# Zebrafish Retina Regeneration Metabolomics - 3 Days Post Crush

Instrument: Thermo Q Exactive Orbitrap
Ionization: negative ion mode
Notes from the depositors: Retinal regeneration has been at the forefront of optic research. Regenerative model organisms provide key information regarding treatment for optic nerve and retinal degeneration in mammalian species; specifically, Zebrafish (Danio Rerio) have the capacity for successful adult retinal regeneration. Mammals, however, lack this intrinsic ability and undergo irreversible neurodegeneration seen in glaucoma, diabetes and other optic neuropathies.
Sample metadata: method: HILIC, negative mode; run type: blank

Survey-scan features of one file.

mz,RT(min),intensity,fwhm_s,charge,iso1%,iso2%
115.917,5.54,1.2e5,22,-,-,-
270.889,5.54,9.3e4,26,-,-,-
477.832,5.54,4.6e4,30,-,-,-
301.912,5.54,3.4e4,10,-,-,-
256.961,5.54,3.1e4,44,-,-,-
90.922,5.54,2.6e4,12,-,-,-
116.925,5.56,1.4e5,28,-,-,-
148.938,5.56,1.0e5,50,-,-,-
215.004,5.56,8.6e4,30,-,-,-
410.858,5.56,6.9e4,35,-,-,-
262.912,5.58,1.0e5,31,-,-,-
217.924,5.58,5.8e4,29,-,-,-
194.929,5.58,5.2e4,48,-,-,-
215.993,5.58,4.1e4,35,-,-,-
337.900,5.58,2.3e4,17,-,-,-
286.841,5.58,2.0e4,6,-,-,-
238.835,5.59,8.4e4,36,-,-,-
306.823,5.59,7.5e4,26,-,-,-
250.981,5.59,6.8e4,26,-,-,-
125.023,5.59,5.1e4,88,-,-,-
190.014,5.59,3.8e4,53,-,-,-
352.857,5.59,3.7e4,22,-,-,-
312.899,5.59,3.7e4,61,-,-,-
171.946,5.59,3.2e4,30,-,-,-
291.894,5.59,2.9e4,14,-,-,-
412.854,5.59,2.7e4,16,-,-,-
314.930,5.61,1.2e5,17,-,-,-
196.994,5.61,1.1e5,34,-,-,-
335.952,5.61,5.6e4,23,-,-,-
166.014,5.61,5.0e4,44,-,-,-
242.999,5.61,4.7e4,34,-,-,-
176.948,5.61,4.3e4,55,-,-,-
428.837,5.61,3.4e4,23,-,-,-
256.846,5.61,3.0e4,23,-,-,-
429.845,5.61,2.7e4,21,-,-,-
93.008,5.61,2.7e4,19,-,-,-
141.019,5.61,2.6e4,13,-,-,-
129.037,5.61,2.1e4,16,-,-,-
237.952,5.63,9.6e4,22,-,-,-
313.931,5.63,8.7e4,27,-,-,-
356.871,5.63,3.8e4,40,-,-,-
179.034,5.63,3.4e4,129,-,-,-
147.029,5.63,2.4e4,28,-,-,-
150.915,5.63,2.2e4,10,-,-,-
90.026,5.65,8.4e4,66,-,-,-
112.982,5.65,4.8e4,25,-,-,-
155.946,5.65,2.8e4,19,-,-,-
188.971,5.66,9.6e4,73,-,-,-
162.954,5.66,6.1e4,48,-,-,-
100.925,5.66,4.8e4,45,-,-,-
162.933,5.66,3.5e4,47,-,-,-
197.901,5.66,3.4e4,37,-,-,-
99.044,5.66,3.2e4,66,-,-,-
505.863,5.66,3.2e4,13,-,-,-
408.857,5.66,2.9e4,9,-,-,-
280.926,5.66,2.7e4,18,-,-,-
164.046,5.66,2.6e4,14,-,-,-
253.886,5.66,2.5e4,12,-,-,-
163.998,5.66,2.4e4,14,-,-,-
274.932,5.68,1.3e5,22,-,-,-
290.894,5.68,9.2e4,31,-,-,-
351.860,5.68,6.1e4,28,-,-,-
276.927,5.68,5.6e4,28,-,-,-
95.975,5.68,4.6e4,29,-,-,-
139.014,5.68,3.0e4,79,-,-,-
222.955,5.68,2.8e4,6,-,-,-
112.014,5.68,2.7e4,27,-,-,-
177.967,5.68,2.7e4,10,-,-,-
257.877,5.68,2.5e4,9,-,-,-
143.980,5.68,2.4e4,12,-,-,-
196.903,5.70,1.4e5,18,-,-,-
208.939,5.70,1.2e5,45,-,-,-
160.938,5.70,9.1e4,49,-,-,-
162.892,5.70,9.0e4,18,-,-,-
411.856,5.70,7.9e4,27,-,-,-
194.910,5.70,5.0e4,9,-,-,-
316.847,5.70,4.3e4,13,-,-,-
221.958,5.70,3.9e4,21,-,-,-
175.952,5.70,3.6e4,8,-,-,-
312.849,5.70,3.4e4,12,-,-,-
120.921,5.70,3.4e4,18,-,-,-
179.070,5.70,3.0e4,69,-,-,-
338.795,5.70,2.9e4,10,-,-,-
337.796,5.70,2.8e4,36,-,-,-
320.850,5.70,2.3e4,6,-,-,-
92.974,5.70,2.0e4,13,-,-,-
100.932,5.72,1.3e5,29,-,-,-
333.858,5.72,1.2e5,26,1,27,-
274.879,5.72,1.1e5,29,-,-,-
242.943,5.72,1.1e5,30,-,-,-
217.013,5.72,9.9e4,53,-,-,-
216.007,5.72,9.7e4,65,-,-,-
368.871,5.72,6.7e4,21,-,-,-
160.892,5.72,6.6e4,9,-,-,-
318.848,5.72,6.4e4,14,-,-,-
491.848,5.72,6.2e4,19,-,-,-
159.893,5.72,5.7e4,22,-,-,-
156.894,5.72,5.2e4,22,-,-,-
134.921,5.72,4.5e4,24,-,-,-
340.796,5.72,4.5e4,14,-,-,-
190.888,5.72,3.9e4,25,-,-,-
158.892,5.72,3.8e4,30,-,-,-
234.958,5.72,3.8e4,24,-,-,-
188.887,5.72,3.6e4,10,-,-,-
161.893,5.72,3.4e4,24,-,-,-
90.017,5.72,3.2e4,15,-,-,-
164.894,5.72,3.0e4,30,-,-,-
200.858,5.72,2.9e4,21,-,-,-
184.889,5.72,2.8e4,5,-,-,-
201.113,5.72,2.0e4,13,-,-,-
201.905,5.73,7.2e4,16,-,-,-
479.843,5.73,6.9e4,16,-,-,-
130.928,5.73,6.6e4,32,-,-,-
164.101,5.73,6.4e4,44,-,-,-
492.845,5.73,5.6e4,18,-,-,-
310.931,5.73,5.1e4,21,-,-,-
478.830,5.73,4.7e4,27,-,-,-
315.848,5.73,4.6e4,18,-,-,-
181.991,5.73,4.5e4,52,-,-,-
355.826,5.73,3.4e4,18,-,-,-
478.846,5.73,3.3e4,27,-,-,-
187.888,5.73,3.3e4,9,-,-,-
288.947,5.73,3.2e4,14,-,-,-
158.938,5.75,1.3e5,43,-,-,-
330.899,5.75,1.1e5,23,-,-,-
122.023,5.75,7.5e4,39,-,-,-
344.915,5.75,7.1e4,14,-,-,-
119.946,5.75,6.7e4,20,-,-,-
128.009,5.75,5.8e4,47,-,-,-
130.050,5.75,5.7e4,41,-,-,-
163.003,5.75,5.2e4,130,-,-,-
357.933,5.75,4.1e4,15,-,-,-
559.835,5.75,3.9e4,10,-,-,-
185.915,5.75,3.5e4,10,-,-,-
174.933,5.75,3.5e4,14,-,-,-
547.831,5.75,3.4e4,14,-,-,-
356.935,5.75,3.3e4,10,-,-,-
560.833,5.75,3.3e4,10,-,-,-
545.820,5.75,2.5e4,8,-,-,-
387.860,5.75,2.5e4,18,-,-,-
124.011,5.75,2.4e4,18,-,-,-
289.945,5.75,2.4e4,7,-,-,-
123.047,5.75,2.0e4,12,-,-,-
478.894,5.77,1.2e5,9,-,-,-
398.886,5.77,9.0e4,10,-,-,-
425.920,5.77,8.6e4,9,-,-,-
139.003,5.77,6.1e4,50,-,-,-
102.018,5.77,6.0e4,24,-,-,-
424.922,5.77,5.5e4,7,-,-,-
252.903,5.77,5.3e4,15,-,-,-
167.065,5.77,4.3e4,244,-,-,-
312.836,5.77,4.0e4,5,-,-,-
112.039,5.77,3.9e4,91,-,-,-
546.833,5.77,2.8e4,12,-,-,-
165.018,5.79,1.4e5,70,-,-,-
465.876,5.79,1.3e5,12,-,-,-
479.892,5.79,1.1e5,10,-,-,-
464.878,5.79,8.2e4,12,-,-,-
547.879,5.79,7.7e4,9,-,-,-
412.902,5.79,7.7e4,9,-,-,-
533.863,5.79,7.5e4,10,1,28,-
238.931,5.79,6.9e4,15,-,-,-
493.907,5.79,4.4e4,6,-,-,-
378.918,5.79,4.0e4,12,-,-,-
466.873,5.79,3.4e4,8,-,-,-
560.897,5.79,3.2e4,8,-,-,-
492.909,5.79,3.2e4,9,-,-,-
374.810,5.79,3.1e4,9,-,-,-
146.045,5.79,2.6e4,5,-,-,-
408.906,5.80,9.9e4,12,-,-,-
215.004,5.80,9.1e4,34,-,-,-
532.866,5.80,5.8e4,8,-,-,-
601.851,5.80,5.2e4,7,-,-,-
137.090,5.80,5.0e4,50,-,-,-
614.869,5.80,4.9e4,8,-,-,-
600.853,5.80,4.9e4,6,-,-,-
615.867,5.80,4.7e4,8,-,-,-
480.889,5.80,4.5e4,8,-,-,-
332.922,5.80,4.4e4,7,-,-,-
544.881,5.80,3.5e4,8,-,-,-
468.896,5.80,3.2e4,8,-,-,-
682.857,5.80,2.9e4,5,-,-,-
392.934,5.80,2.8e4,5,-,-,-
530.865,5.80,2.8e4,7,-,-,-
118.029,5.80,2.7e4,28,-,-,-
141.016,5.80,2.2e4,8,-,-,-
683.854,5.80,2.2e4,8,-,-,-
604.871,5.80,2.1e4,4,-,-,-
179.055,5.82,1.3e5,7,-,-,-
548.941,5.82,1.0e5,7,-,-,-
344.979,5.82,9.8e4,8,-,-,-
185.075,5.82,8.0e4,7,-,-,-
546.881,5.82,7.5e4,9,-,-,-
119.034,5.82,7.3e4,9,-,-,-
738.888,5.82,6.1e4,6,-,-,-
225.061,5.82,5.7e4,7,-,-,-
151.995,5.82,5.3e4,42,-,-,-
261.978,5.82,4.3e4,7,-,-,-
124.006,5.82,4.2e4,8,-,-,-
161.045,5.82,3.3e4,17,-,-,-
227.077,5.82,3.3e4,5,-,-,-
561.895,5.82,2.9e4,8,-,-,-
170.006,5.82,2.5e4,6,-,-,-
141.018,5.82,2.4e4,8,-,-,-
206.988,5.82,2.4e4,4,-,-,-
240.928,5.82,2.1e4,8,-,-,-
614.821,5.82,1.9e4,7,-,-,-
139.039,5.82,1.9e4,6,-,-,-
656.885,5.84,1.3e5,6,-,-,-
670.901,5.84,1.1e5,6,-,-,-
480.954,5.84,1.1e5,8,-,-,-
616.929,5.84,9.2e4,6,-,-,-
412.967,5.84,8.1e4,8,-,-,-
196.022,5.84,7.4e4,7,-,-,-
724.873,5.84,5.1e4,6,-,-,-
320.891,5.84,4.8e4,9,-,-,-
476.894,5.84,3.8e4,9,-,-,-
210.900,5.84,3.7e4,30,-,-,-
684.917,5.84,3.6e4,6,-,-,-
231.081,5.84,3.3e4,4,-,-,-
239.077,5.84,3.3e4,7,-,-,-
187.022,5.84,3.2e4,5,-,-,-
536.884,5.84,3.1e4,5,-,-,-
442.894,5.84,2.9e4,6,-,-,-
669.839,5.84,2.8e4,6,-,-,-
108.005,5.84,2.6e4,8,-,-,-
274.976,5.84,2.2e4,6,-,-,-
132.029,5.86,3.8e4,5,-,-,-
276.992,5.86,3.7e4,7,-,-,-
374.906,5.86,3.6e4,7,-,-,-
322.914,5.86,3.3e4,8,-,-,-
594.844,5.86,2.9e4,9,-,-,-
548.877,5.86,2.6e4,7,-,-,-
333.938,5.86,2.5e4,4,-,-,-
390.901,5.86,2.2e4,7,-,-,-
510.881,5.86,2.2e4,5,-,-,-
196.024,5.87,7.2e4,84,-,-,-
147.019,5.87,6.4e4,50,-,-,-
134.046,5.87,6.2e4,14,-,-,-
306.919,5.87,5.4e4,13,-,-,-
173.045,5.87,2.6e4,14,-,-,-
146.035,5.87,2.4e4,13,-,-,-
71.012,5.87,2.3e4,13,-,-,-
136.014,5.87,2.2e4,5,-,-,-
462.878,5.89,6.6e4,12,-,-,-
197.963,5.89,5.5e4,8,-,-,-
376.920,5.89,5.0e4,19,-,-,-
466.889,5.89,3.7e4,9,-,-,-
125.034,5.89,3.0e4,15,-,-,-
170.943,5.89,2.8e4,29,-,-,-
422.922,5.89,2.4e4,9,-,-,-
167.034,5.89,2.2e4,10,-,-,-
240.945,5.91,1.4e5,60,-,-,-
326.903,5.91,1.4e5,116,-,-,-
340.919,5.91,5.6e4,104,-,-,-
458.869,5.91,3.6e4,22,-,-,-
166.014,5.91,3.0e4,24,-,-,-
330.915,5.91,2.8e4,21,-,-,-
136.000,5.91,2.7e4,16,-,-,-
92.024,5.91,2.6e4,8,-,-,-
196.904,5.93,1.1e5,54,-,-,-
308.933,5.93,7.1e4,42,-,-,-
436.887,5.93,6.4e4,19,-,-,-
390.881,5.93,5.8e4,13,-,-,-
364.928,5.93,3.1e4,13,-,-,-
237.952,5.93,3.1e4,9,-,-,-
154.014,5.93,2.7e4,10,-,-,-
368.899,5.94,1.4e5,48,-,-,-
200.952,5.94,1.3e5,47,-,-,-
274.880,5.94,1.2e5,42,-,-,-
343.868,5.94,8.0e4,61,-,-,-
103.002,5.94,7.3e4,29,-,-,-
174.961,5.94,7.2e4,54,-,-,-
286.951,5.94,6.9e4,71,-,-,-
314.930,5.94,6.6e4,45,-,-,-
256.961,5.94,5.3e4,29,-,-,-
212.927,5.94,4.7e4,8,-,-,-
294.888,5.94,4.0e4,41,-,-,-
194.900,5.94,3.9e4,41,-,-,-
135.019,5.94,3.1e4,20,-,-,-
168.029,5.94,2.7e4,49,-,-,-
116.042,5.94,2.6e4,21,-,-,-
259.963,5.96,8.0e4,29,-,-,-
368.871,5.96,8.0e4,29,-,-,-
428.838,5.96,7.3e4,27,-,-,-
168.980,5.96,6.8e4,14,-,-,-
446.877,5.96,5.8e4,34,-,-,-
366.886,5.96,5.5e4,41,-,-,-
215.015,5.96,4.8e4,17,-,-,-
155.990,5.96,3.7e4,12,-,-,-
498.823,5.96,3.5e4,35,-,-,-
270.898,5.96,3.1e4,41,-,-,-
357.907,5.96,3.1e4,6,-,-,-
322.894,5.96,3.0e4,13,-,-,-
468.859,5.96,2.8e4,30,-,-,-
438.856,5.96,2.6e4,29,-,-,-
149.044,5.96,2.4e4,9,-,-,-
332.850,5.96,2.4e4,7,-,-,-
275.881,5.98,1.3e5,73,-,-,-
272.932,5.98,7.3e4,79,-,-,-
400.871,5.98,5.6e4,35,-,-,-
259.970,5.98,4.6e4,54,-,-,-
289.908,5.98,4.6e4,45,-,-,-
232.979,5.98,4.2e4,57,-,-,-
143.951,5.98,3.7e4,55,-,-,-
528.825,5.98,2.8e4,12,-,-,-
334.938,5.98,2.7e4,15,-,-,-
287.911,6.00,1.3e5,42,-,-,-
378.889,6.00,1.0e5,43,-,-,-
290.894,6.00,9.9e4,36,-,-,-
116.925,6.00,8.6e4,14,-,-,-
420.846,6.00,8.0e4,39,-,-,-
279.930,6.00,7.2e4,48,-,-,-
258.974,6.00,5.4e4,41,-,-,-
246.947,6.00,4.7e4,45,-,-,-
411.835,6.00,4.4e4,36,-,-,-
301.912,6.00,3.9e4,35,-,-,-
317.941,6.00,3.3e4,19,-,-,-
249.942,6.00,3.2e4,9,-,-,-
340.870,6.00,2.9e4,34,-,-,-
185.998,6.00,2.9e4,58,-,-,-
176.894,6.00,2.7e4,30,-,-,-
119.923,6.00,2.2e4,10,-,-,-
76.968,6.01,4.8e4,37,-,-,-
435.850,6.01,4.7e4,48,-,-,-
210.938,6.01,3.9e4,42,-,-,-
381.873,6.01,3.8e4,20,-,-,-
430.835,6.01,3.6e4,23,-,-,-
136.935,6.01,3.5e4,40,-,-,-
197.014,6.01,3.4e4,83,-,-,-
460.838,6.01,3.4e4,30,-,-,-
107.925,6.01,2.8e4,13,-,-,-
176.948,6.01,2.4e4,17,-,-,-
144.019,6.01,2.3e4,15,-,-,-
154.994,6.01,2.2e4,27,-,-,-
162.981,6.01,2.0e4,16,-,-,-
335.891,6.03,9.0e4,61,-,-,-
189.931,6.03,5.9e4,129,-,-,-
201.957,6.03,5.5e4,55,-,-,-
234.928,6.03,4.6e4,40,-,-,-
315.938,6.03,3.7e4,55,-,-,-
136.862,6.03,3.6e4,19,-,-,-
220.967,6.03,3.6e4,32,-,-,-
317.880,6.03,2.8e4,16,-,-,-
302.909,6.03,2.6e4,37,-,-,-
490.778,6.03,2.6e4,13,-,-,-
312.899,6.05,1.2e5,37,-,-,-
360.879,6.05,1.2e5,41,1,21,23
367.863,6.05,1.2e5,68,-,-,-
356.907,6.05,1.1e5,37,-,-,-
289.885,6.05,4.8e4,61,-,-,-
155.946,6.05,3.6e4,50,-,-,-
276.878,6.05,3.0e4,14,-,-,-
344.866,6.05,2.3e4,16,-,-,-
233.935,6.07,9.1e4,53,-,-,-
211.931,6.07,9.0e4,57,-,-,-
159.040,6.07,6.8e4,4,-,-,-
429.845,6.07,6.3e4,34,-,-,-
352.857,6.07,5.5e4,39,-,-,-
290.906,6.07,2.9e4,38,-,-,-
141.018,6.07,2.6e4,20,-,-,-
379.889,6.07,2.4e4,8,-,-,-
402.837,6.07,2.2e4,14,-,-,-
476.845,6.07,2.1e4,14,-,-,-
402.857,6.07,1.9e4,10,-,-,-
364.889,6.08,1.2e5,42,1,24,-
293.891,6.08,6.1e4,34,-,-,-
408.857,6.08,4.9e4,52,-,-,-
297.940,6.08,3.4e4,30,-,-,-
298.937,6.08,2.5e4,17,-,-,-
369.899,6.08,1.9e4,9,-,-,-
256.880,6.10,8.3e4,57,-,-,-
250.981,6.10,5.4e4,40,-,-,-
371.868,6.10,5.3e4,34,-,-,-
212.927,6.10,4.1e4,14,-,-,-
155.001,6.10,3.3e4,65,-,-,-
367.906,6.10,3.3e4,9,-,-,-
139.014,6.10,3.1e4,125,-,-,-
150.939,6.10,2.3e4,10,-,-,-
174.040,6.12,1.1e5,5,-,-,-
270.889,6.12,9.1e4,44,-,-,-
410.823,6.12,2.5e4,6,-,-,-
191.107,6.12,2.3e4,6,-,-,-
372.865,6.13,4.2e4,29,-,-,-
346.917,6.13,2.8e4,28,-,-,-
387.870,6.13,2.5e4,22,-,-,-
156.943,6.13,2.5e4,26,-,-,-
336.951,6.13,2.3e4,24,-,-,-
477.812,6.13,2.1e4,12,-,-,-
399.834,6.15,6.7e4,52,-,-,-
194.910,6.15,4.0e4,8,-,-,-
191.928,6.15,3.7e4,125,-,-,-
235.921,6.15,2.7e4,37,-,-,-
120.019,6.15,2.7e4,26,-,-,-
189.945,6.15,2.5e4,15,-,-,-
413.929,6.15,2.4e4,19,-,-,-
185.947,6.17,8.1e4,43,-,-,-
268.901,6.17,7.6e4,44,-,-,-
147.019,6.17,6.3e4,21,-,-,-
346.879,6.17,4.9e4,37,-,-,-
